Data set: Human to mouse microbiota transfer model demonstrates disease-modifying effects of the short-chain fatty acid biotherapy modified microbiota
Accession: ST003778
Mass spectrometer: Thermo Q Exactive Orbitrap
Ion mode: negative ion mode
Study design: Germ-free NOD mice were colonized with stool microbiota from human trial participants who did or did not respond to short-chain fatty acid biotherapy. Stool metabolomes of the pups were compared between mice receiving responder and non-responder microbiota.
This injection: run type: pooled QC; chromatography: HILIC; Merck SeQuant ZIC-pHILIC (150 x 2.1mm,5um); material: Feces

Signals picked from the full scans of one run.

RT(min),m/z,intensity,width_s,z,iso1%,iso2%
3.06,831.500,3.3e5,12,-,-,-
3.06,85.838,3.2e5,6,-,-,-
3.06,85.948,2.9e5,5,-,-,-
3.06,909.548,2.7e5,8,-,-,-
3.06,88.617,1.9e5,10,-,-,-
3.07,87.730,4.0e5,7,-,-,-
3.07,85.502,3.9e5,8,-,-,-
3.07,756.482,3.6e5,13,-,-,-
3.07,86.286,3.5e5,13,-,-,-
3.07,87.506,3.1e5,9,-,-,-
3.07,87.170,3.1e5,6,-,-,-
3.07,460.296,2.9e5,13,-,-,-
3.07,830.494,2.7e5,11,-,-,-
3.07,1007.729,2.5e5,11,-,-,-
3.07,95.954,2.4e5,8,-,-,-
3.07,849.543,2.3e5,10,-,-,-
3.07,89.948,2.0e5,8,-,-,-
3.07,85.614,1.7e5,13,-,-,-
3.09,92.952,3.6e5,6,-,-,-
3.09,983.727,3.1e5,9,-,-,-
3.09,888.566,2.5e5,12,-,-,-
3.09,381.203,2.5e5,76,-,-,-
3.09,95.730,1.6e5,12,-,-,-
3.10,378.744,2.6e5,6,-,-,-
3.10,90.285,1.5e5,12,-,-,-
3.12,235.121,2.2e5,73,-,-,-
3.12,732.481,2.1e5,10,-,-,-
3.13,763.516,3.9e5,6,-,-,-
3.13,695.465,3.6e5,15,1,64,-
3.13,441.202,3.5e5,13,-,-,-
3.13,717.471,1.7e5,9,-,-,-
3.15,655.420,2.7e5,11,-,-,-
3.15,116.959,2.0e5,10,-,-,-
3.15,91.288,1.9e5,5,-,-,-
3.15,725.505,1.6e5,8,-,-,-
3.18,655.513,4.1e5,15,-,-,-
3.18,687.518,3.6e5,13,-,-,-
3.18,682.531,2.9e5,19,-,-,-
3.18,609.472,2.8e5,13,-,-,-
3.18,639.510,2.4e5,25,-,-,-
3.18,683.487,2.1e5,9,-,-,-
3.18,633.470,1.8e5,5,-,-,-
3.18,157.050,1.6e5,18,-,-,-
3.18,94.290,1.5e5,12,-,-,-
3.20,564.535,3.5e5,5,-,-,-
3.20,224.028,3.2e5,10,-,-,-
3.20,703.513,3.1e5,19,-,-,-
3.20,278.220,2.7e5,28,-,-,-
3.20,724.501,2.5e5,6,-,-,-
3.20,385.117,2.3e5,7,-,-,-
3.20,309.222,2.1e5,15,-,-,-
3.20,306.252,2.1e5,31,-,-,-
3.20,534.488,1.9e5,15,-,-,-
3.20,711.519,1.8e5,5,-,-,-
3.20,754.312,1.7e5,5,-,-,-
3.20,143.035,1.6e5,5,-,-,-
3.20,109.040,1.3e5,7,-,-,-
3.20,94.067,1.3e5,4,-,-,-
3.21,679.512,3.2e5,11,-,-,-
3.21,538.516,2.7e5,33,-,-,-
3.21,385.234,1.9e5,13,-,-,-
3.21,396.218,1.5e5,9,-,-,-
3.23,866.555,4.0e5,26,1,50,-
3.23,698.482,2.7e5,23,-,-,-
3.23,327.232,2.5e5,27,-,-,-
3.23,657.473,2.1e5,5,-,-,-
3.23,311.238,2.0e5,9,-,-,-
3.23,89.024,1.5e5,11,-,-,-
3.24,636.491,2.6e5,20,-,-,-
3.24,284.210,2.5e5,21,-,-,-
3.24,225.025,2.4e5,13,-,-,-
3.24,508.473,2.3e5,32,-,-,-
3.24,90.952,2.2e5,7,-,-,-
3.24,656.515,2.0e5,17,-,-,-
3.24,873.599,1.9e5,23,-,-,-
3.24,522.489,1.8e5,8,-,-,-
3.24,331.264,1.6e5,21,-,-,-
3.26,619.531,2.2e5,13,-,-,-
3.26,143.071,1.2e5,8,-,-,-
3.27,279.218,2.0e5,7,-,-,-
3.27,91.174,1.9e5,27,-,-,-
3.27,680.515,1.7e5,8,-,-,-
3.27,649.504,1.7e5,5,-,-,-
3.27,313.164,1.6e5,16,-,-,-
3.27,185.105,1.5e5,9,-,-,-
3.29,731.542,2.9e5,21,-,-,-
3.29,832.573,2.6e5,35,-,-,-
3.29,667.540,2.4e5,24,-,-,-
3.29,593.513,2.4e5,14,-,-,-
3.29,90.061,2.4e5,14,-,-,-
3.29,94.067,2.2e5,6,-,-,-
3.29,88.286,1.6e5,7,-,-,-
3.29,91.400,1.2e5,30,-,-,-
3.30,330.252,3.3e5,15,-,-,-
3.30,297.279,2.7e5,18,-,-,-
3.30,91.064,1.8e5,28,-,-,-
3.30,93.843,1.5e5,27,-,-,-
3.32,678.499,3.6e5,18,-,-,-
3.32,894.585,3.0e5,21,1,59,-
3.32,317.139,2.6e5,20,-,-,-
